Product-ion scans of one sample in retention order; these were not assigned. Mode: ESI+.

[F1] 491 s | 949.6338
219.1690 21
219.1960 2
255.1400 5
311.2138 5
820.5033 16
889.5765 7
889.6050 11
889.6310 33
932.6201 28
949.6328 100

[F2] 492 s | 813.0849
86.0981 4
184.0746 100
185.0794 15
632.6171 7
632.6272 7
650.6221 10
650.6636 9
671.5730 3
750.6171 11

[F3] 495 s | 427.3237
86.0978 3
162.9429 5
162.9544 3
222.0181 4
264.2802 12
418.3103 11
427.3282 100

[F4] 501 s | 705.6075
59.0650 22
184.0749 26
186.0737 13
334.2807 29
337.2816 35
338.2688 23
499.3702 92
645.5256 65
670.5414 98
688.5422 100

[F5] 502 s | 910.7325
184.0743 14
492.3743 25
850.6031 3
850.6575 3
852.6848 100
852.7526 2
904.7183 8
910.7245 33

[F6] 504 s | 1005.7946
280.2634 12
282.2787 39
308.2941 37
391.2810 9
583.5017 21
609.5192 25
876.5437 8
904.7093 12
988.6771 11
988.7665 100

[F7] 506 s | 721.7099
59.0637 11
88.1141 25
579.5416 16
580.5309 42
598.6017 12
604.5986 41
616.6012 20
622.6111 12
630.6206 13
721.7167 100

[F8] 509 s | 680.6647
59.0629 19
264.2692 5
495.2616 14
551.3256 19
604.6001 5
607.3870 20
645.5538 6
662.6307 4
663.4506 65
680.6632 100

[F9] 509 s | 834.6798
184.0750 17
448.3494 2
474.3662 3
651.5114 2
651.5395 3
693.5916 4
697.5433 4
775.5065 5
799.6803 3
834.6725 100

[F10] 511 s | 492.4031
88.1113 3
102.1293 100
251.0410 3
251.0522 6
307.1065 12
363.1680 44
475.3040 34
492.3968 31

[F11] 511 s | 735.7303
88.1135 26
264.2675 5
282.2804 1
437.3126 2
628.2610 1
630.6107 20
630.6386 2
648.6215 9
675.5333 2
735.7313 100

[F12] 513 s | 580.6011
268.2984 51
286.3150 22
312.3286 22
562.5873 50
562.6246 10
563.5020 10
580.5976 100

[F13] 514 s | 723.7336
102.1292 18
319.2308 13
320.2275 10
369.3483 79
370.3527 100
663.4517 13
688.5803 22
706.4791 10
706.5130 11
723.7276 40

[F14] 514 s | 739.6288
59.0633 5
123.1151 1
233.2241 1
259.2361 1
369.3487 18
369.3679 4
370.3526 31
438.3431 3
620.5019 2
739.6299 100

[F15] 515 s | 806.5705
184.0719 100
533.4321 8
623.4780 43
713.3179 23
746.4980 14
746.5895 78
771.5643 51
771.5901 19
789.4891 15
789.5566 15

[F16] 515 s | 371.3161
59.0628 17
59.0681 8
166.9602 5
268.9811 100

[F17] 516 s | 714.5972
147.1167 5
175.1450 5
324.3199 23
369.3493 100
379.2959 39
679.5684 36

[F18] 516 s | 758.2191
221.0842 3
281.0515 17
299.0607 3
341.0180 8
355.0681 7
359.0285 1
415.0360 7
429.0876 11
503.1026 17
758.2184 100

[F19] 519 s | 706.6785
59.0638 19
333.2774 11
339.2869 12
409.3329 8
489.3963 6
491.4029 7
519.4394 7
671.5568 13
689.5724 15
706.6779 100

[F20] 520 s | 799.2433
59.0641 17
149.0155 5
149.0231 4
391.2819 47
392.2909 9
519.4428 10
799.2499 100

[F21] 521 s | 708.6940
59.0639 14
386.3523 3
521.4500 3
593.4999 4
645.6411 4
650.6462 3
663.4553 4
690.6407 2
691.4785 10
708.6968 100

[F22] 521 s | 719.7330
88.1128 49
161.1382 9
165.1082 6
184.0711 8
369.3512 7
370.3541 9
589.4611 9
632.6217 26
702.5530 16
719.7330 100

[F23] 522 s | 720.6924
59.0630 13
88.1140 8
149.0239 5
313.1387 6
369.3525 11
381.3172 7
391.2864 5
579.5318 43
644.6321 13
720.6974 100

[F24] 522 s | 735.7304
88.1122 22
184.0743 14
264.2670 21
419.3459 8
618.6124 100
628.2665 14
630.6118 26
636.6236 29
718.5376 8
735.7315 79

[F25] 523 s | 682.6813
264.2651 31
552.3188 20
553.3179 14
609.3947 15
618.6265 18
619.6252 92
637.6275 27
647.5620 23
665.4564 100
682.6820 45

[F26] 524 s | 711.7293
88.1116 6
255.1030 4
382.3629 4
522.3948 8
577.4741 9
578.4565 42
579.5357 5
614.4744 13
633.5147 4
634.5219 100

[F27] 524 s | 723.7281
88.1133 36
264.2670 6
282.2761 1
369.3511 8
370.3534 11
600.6031 3
618.6169 20
636.6241 7
706.5006 4
723.7315 100

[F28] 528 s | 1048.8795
413.2694 12
413.2941 2
658.6082 100
1031.7981 5
1048.8661 60

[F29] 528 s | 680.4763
264.2723 6
370.3521 3
495.2672 29
551.3271 31
607.3738 13
607.3934 25
661.3184 3
662.6440 15
663.4464 100
663.5960 6

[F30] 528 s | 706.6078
337.2372 26
337.2749 18
367.3388 97
369.3461 12
385.3455 100
433.3362 12
465.3950 32
519.4446 29
671.5759 18
671.5928 11

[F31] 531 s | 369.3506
83.0901 12
135.1202 21
147.1189 17
161.1307 17
164.9488 24
175.1504 14
182.9613 18
192.9618 14
266.9795 100
327.0859 16

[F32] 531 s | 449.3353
59.0620 100
181.0188 6
449.3305 72

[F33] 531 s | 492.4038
60.0826 2
102.1279 100
251.0443 15
327.9978 6
363.1721 14
419.2229 17
419.2515 5
475.3001 26
492.4086 26

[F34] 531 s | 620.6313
95.0869 1
230.2459 5
266.2838 29
280.3034 1
284.2950 6
354.3728 11
564.4385 1
564.4545 1
602.6161 37
620.6287 100

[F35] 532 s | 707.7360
88.1129 48
409.3738 8
620.6060 19
620.6399 19
639.6340 13
644.6246 23
662.6574 9
672.6002 16
689.6664 12
707.7325 100

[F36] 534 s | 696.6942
264.2655 14
265.2705 9
311.2202 9
369.3499 100
459.3886 21
581.5399 76
632.6221 10
633.6349 59
651.6425 20
696.6924 29

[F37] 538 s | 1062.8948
413.2657 10
672.6231 100
1045.8319 6
1062.8927 46

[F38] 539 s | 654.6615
265.2719 22
267.2727 10
325.2270 8
369.3524 21
609.6393 10
618.6226 13
635.6526 43
636.6463 100
637.2973 15
654.6633 40

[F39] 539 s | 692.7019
59.0632 11
339.2845 16
393.3362 14
449.3189 4
634.6564 6
657.5641 12
657.5842 26
674.6476 9
675.5460 5
692.6948 100

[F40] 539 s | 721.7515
88.1132 40
369.3522 7
392.2889 4
451.2256 7
580.5372 12
634.6310 8
634.6551 21
658.6582 10
703.5569 14
721.7518 100

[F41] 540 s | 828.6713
184.0719 4
493.4290 4
517.4268 51
519.4410 23
587.4626 5
613.4815 4
625.5190 9
769.4697 9
811.6509 12
828.6685 100

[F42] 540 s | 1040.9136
264.2656 7
614.6273 7
632.6282 100
650.6398 38
731.5034 2
1040.9038 4

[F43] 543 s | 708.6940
59.0633 16
435.3449 28
437.3614 20
463.3756 13
465.3918 13
467.4074 11
493.4229 15
521.4542 41
549.4854 52
708.6931 100

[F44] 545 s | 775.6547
59.0636 21
184.0735 47
281.0510 11
370.1219 15
445.2010 22
463.2096 15
715.4227 10
715.4614 91
741.5176 10
757.5502 100

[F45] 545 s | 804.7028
88.1130 10
413.2654 29
414.2677 32
491.4107 10
493.4239 100
575.4965 11
601.5130 20
621.4862 18
745.4719 23
787.6415 23

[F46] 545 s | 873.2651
59.0633 12
184.0731 10
561.4820 9
575.4970 9
601.5281 3
613.4761 4
785.5837 8
855.7134 19
855.7423 5
873.2547 100

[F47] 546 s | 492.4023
102.1292 100
251.0527 3
269.1573 3
307.1171 4
363.1699 10
363.1974 3
419.2275 5
475.2831 6
475.3133 2
492.4079 20

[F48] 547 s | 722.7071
59.0630 8
161.1334 5
367.3409 5
369.3518 100
425.3677 5
463.3755 4
561.4928 5
671.5768 17
705.5031 5
722.7097 77

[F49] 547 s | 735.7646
437.3654 25
438.3634 23
462.3633 28
464.3817 25
492.4119 22
520.4453 21
547.4712 23
548.4771 71
575.5057 23
576.5073 100

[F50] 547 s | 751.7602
88.1137 42
264.2683 4
278.2953 2
628.6418 3
646.6495 30
664.6534 8
691.4835 2
710.3895 8
734.6337 1
751.7618 100

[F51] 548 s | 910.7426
184.0724 3
573.4970 4
577.5074 3
589.4787 12
599.4963 4
613.4805 7
637.4796 5
875.6924 4
893.7197 22
910.7327 100

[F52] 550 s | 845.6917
184.0738 10
415.3568 10
521.3966 5
549.3940 30
561.3965 13
758.5604 77
785.6021 6
786.4184 7
787.6329 5
827.6893 100

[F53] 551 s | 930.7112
577.5162 12
585.4564 14
603.5320 16
619.4747 17
621.4877 100
623.5062 39
631.4996 12
895.7416 24
913.6814 27
913.7260 26

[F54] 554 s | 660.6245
278.2843 16
287.2802 3
291.1909 3
292.1970 3
292.2990 7
369.3427 14
369.3559 17
387.3693 3
625.5857 100
642.6315 8

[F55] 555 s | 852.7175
88.1149 14
184.0738 42
219.1371 20
466.3393 14
467.3858 25
577.5309 18
765.6247 14
792.5759 14
817.6526 100
835.6380 55

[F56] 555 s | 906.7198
577.5142 15
589.4800 7
595.4693 34
597.4843 24
599.4996 8
615.4941 11
855.7352 8
871.7346 7
889.6873 11
906.7320 100

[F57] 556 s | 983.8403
88.1119 4
428.3622 6
429.3688 49
445.3607 16
488.3679 3
672.5013 5
923.6003 6
948.8042 4
965.7734 8
983.8262 100

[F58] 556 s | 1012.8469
88.1131 3
429.3694 49
430.3856 6
445.3685 18
446.3708 5
622.6450 4
889.7038 7
907.7192 4
952.6829 3
1012.8421 100

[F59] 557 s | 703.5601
184.0686 12
335.2188 7
355.0714 6
446.0972 4
563.4507 7
615.4586 4
615.4728 6
615.4891 10
685.5397 9
703.5585 100

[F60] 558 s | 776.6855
88.1137 100
184.0721 37
416.3976 26
478.3969 25
575.4869 31
588.5242 31
716.4287 44
716.4684 44
758.5500 43
758.5795 29

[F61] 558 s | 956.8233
88.1134 14
429.3686 17
603.5305 27
637.4842 14
645.4844 100
647.4995 86
649.5159 29
905.7428 16
921.7404 29
939.7152 40

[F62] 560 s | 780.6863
88.1138 16
102.1294 29
184.0720 45
577.5134 18
597.4821 34
721.4727 26
745.6038 39
745.6323 48
763.6450 33
780.6942 100

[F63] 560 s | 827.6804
59.0637 7
149.0214 2
184.0711 7
506.4283 2
532.4222 4
565.4285 4
767.5870 12
809.5967 9
809.6225 6
827.6843 100

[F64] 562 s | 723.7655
59.0630 21
88.1133 50
339.2847 3
424.3878 4
618.6434 4
636.6608 14
660.6652 14
687.5692 5
688.6354 18
723.7676 100

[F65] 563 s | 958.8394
88.1134 10
605.5344 2
621.4811 2
623.5001 9
647.4992 26
649.5157 14
651.5369 2
923.7473 3
941.7122 11
958.8284 100

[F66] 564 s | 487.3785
88.1146 29
151.0756 36
165.0924 33
177.0926 47
189.0898 22
191.1033 18
203.1122 28
219.1433 19
427.3569 100
445.3598 75

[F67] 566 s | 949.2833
59.0637 4
88.1137 1
102.1275 3
184.0719 1
560.4092 1
577.5186 2
637.5115 3
916.7552 2
931.7466 4
949.2784 100

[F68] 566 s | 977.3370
88.1141 99
89.1212 12
605.5607 8
881.9324 19
885.2991 9
894.7261 9
899.7357 9
959.7075 100
959.7535 39
977.3421 34

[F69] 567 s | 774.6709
88.1139 15
184.0726 9
264.2711 3
453.3948 2
517.4182 2
518.4749 2
519.4529 2
756.5491 20
756.7150 4
774.6693 100

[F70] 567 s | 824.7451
184.0723 7
264.2700 18
502.5005 21
601.5178 11
609.4833 4
623.4941 7
764.5364 7
806.5553 15
806.7328 100
824.7358 68

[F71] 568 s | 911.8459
576.5033 46
597.4858 28
598.4874 58
599.4929 88
600.4967 71
601.5063 23
602.5095 24
810.5966 53
894.7087 100
894.7383 33

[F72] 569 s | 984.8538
88.1135 10
387.2881 5
637.4815 6
649.5170 8
663.4852 6
673.5146 65
673.5509 7
675.5279 8
967.7303 14
984.8422 100

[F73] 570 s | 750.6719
88.1134 23
451.3773 1
453.3878 1
477.3942 3
479.4061 2
491.4079 2
535.4692 3
549.4847 4
563.5001 4
750.6674 100

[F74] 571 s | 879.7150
59.0630 3
88.1131 5
184.0702 2
606.4689 1
794.6333 5
819.4841 3
819.5636 3
819.6002 7
862.6827 5
879.7108 100

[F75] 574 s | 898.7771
102.1283 34
184.0723 17
587.4966 12
603.5267 12
625.4704 21
811.6008 100
881.6645 16
881.7318 24
881.7930 14
895.6979 58

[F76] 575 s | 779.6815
59.0631 5
221.0493 3
474.3335 4
491.4104 5
492.3476 5
508.3375 3
575.5040 3
744.6243 43
762.6437 13
779.6727 100

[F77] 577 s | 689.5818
257.2270 3
303.2174 3
319.2266 7
320.2310 13
369.3513 94
370.3524 11
445.3712 4
653.6042 10
654.6330 10
689.5801 100

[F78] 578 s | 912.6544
599.5014 29
600.5043 79
601.5082 100
602.5189 59
603.5240 51
613.4753 5
614.4821 5
877.7158 5
895.7235 55
912.6496 16

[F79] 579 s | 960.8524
88.1134 6
613.4796 7
615.4969 7
623.5013 5
625.5130 17
639.4996 3
647.5001 20
649.5159 100
651.5316 9
943.7303 29

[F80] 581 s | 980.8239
88.1135 3
291.2318 8
655.4877 14
963.7242 100
980.8113 20

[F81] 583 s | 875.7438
59.0639 11
102.1278 100
103.1340 14
565.5215 12
576.4988 12
578.5303 12
788.5884 26
788.6169 36
858.6799 22
858.7272 26

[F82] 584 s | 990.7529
601.5272 4
645.4571 4
645.4872 19
669.4786 13
927.5488 12
955.5836 5
955.6348 5
973.7405 7
973.8264 5
990.7440 100

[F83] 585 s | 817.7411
518.4265 38
519.4380 57
520.4429 100
522.4565 40
546.4569 56
573.4849 38
574.4883 84
600.5037 42
602.5201 75
800.6805 51

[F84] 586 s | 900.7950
102.1288 46
575.5057 7
589.5198 4
590.5264 4
591.5254 5
599.4971 4
883.6804 21
883.7395 7
897.6815 21
900.7906 100

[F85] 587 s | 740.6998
239.2387 3
439.3789 3
467.4084 100
495.4382 41
523.4729 35
551.5027 46

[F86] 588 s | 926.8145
102.1292 34
429.3710 3
430.3756 6
431.3770 3
601.5248 2
602.5168 5
603.5234 4
909.7059 7
909.7560 3
926.8054 100

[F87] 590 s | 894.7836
547.4693 7
548.4726 20
549.4760 16
573.4777 11
574.4875 10
575.4930 11
597.4856 100
599.5002 62
623.4943 8
877.7214 56

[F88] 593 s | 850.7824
102.1288 42
523.4756 7
565.3481 3
575.5007 4
763.5893 5
815.6548 12
832.6926 5
832.7213 3
833.6689 5
850.7734 100

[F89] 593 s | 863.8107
88.1138 52
89.1175 6
549.4847 43
550.4882 76
575.5015 46
576.5049 100
577.5190 13
578.5219 30
604.5363 8
846.7206 14

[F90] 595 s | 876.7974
102.1292 56
549.4995 6
551.5019 10
564.5077 4
575.5001 4
577.5245 5
578.5268 6
789.6111 5
859.6831 6
876.7941 100

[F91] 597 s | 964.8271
88.1135 23
575.5007 1
601.5047 1
603.5306 1
615.4993 1
651.5308 9
652.5344 1
653.5453 27
947.7662 6
964.8213 100

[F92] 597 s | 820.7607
520.4428 51
521.4495 83
522.4581 100
523.4624 93
547.4650 71
548.4747 65
549.4761 74
575.4945 71
576.5046 61
577.5083 76

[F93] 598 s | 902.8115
102.1294 50
575.4940 2
589.5150 2
590.5232 2
591.5297 4
593.5419 2
601.5074 1
885.6935 8
899.7056 4
902.8085 100

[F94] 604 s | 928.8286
74.0987 1
88.1134 7
102.1287 36
601.5283 2
603.5313 8
615.5238 2
863.5864 1
893.6351 1
911.7178 7
928.8209 100

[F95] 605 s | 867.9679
88.1136 41
89.1161 19
550.4861 17
551.4899 17
552.5077 36
553.5024 63
578.5281 32
579.5216 100
580.5259 92
780.5616 20

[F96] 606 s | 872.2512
572.4746 20
573.4863 44
574.4898 88
575.5015 52
576.5051 100
597.4861 29
598.4894 69
599.5024 18
600.5050 41
854.7278 61

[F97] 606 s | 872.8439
573.4820 40
574.4883 68
575.4946 100
576.5035 81
577.5071 84
598.4891 53
599.4937 75
600.5044 31
601.5077 40
855.7312 97

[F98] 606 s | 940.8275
88.1138 33
577.5179 1
603.5312 5
625.5124 5
627.5349 4
629.5490 22
631.5603 3
641.5137 1
923.7617 6
940.8239 100

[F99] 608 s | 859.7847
560.4736 16
561.4854 59
562.4896 100
564.5037 17
574.4883 22
588.5030 25
599.5014 27
600.5049 65
602.5156 13
842.7269 43

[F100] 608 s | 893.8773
88.1131 84
89.1160 21
562.4924 36
576.5026 26
577.5154 49
578.5183 74
579.5256 100
580.5307 33
605.5381 37
806.5637 22

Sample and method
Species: Homo sapiens
Study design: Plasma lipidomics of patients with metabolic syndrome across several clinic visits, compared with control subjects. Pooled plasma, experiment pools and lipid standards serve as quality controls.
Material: plasma
Clinical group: metabolic syndrome
Time: visit 3
Data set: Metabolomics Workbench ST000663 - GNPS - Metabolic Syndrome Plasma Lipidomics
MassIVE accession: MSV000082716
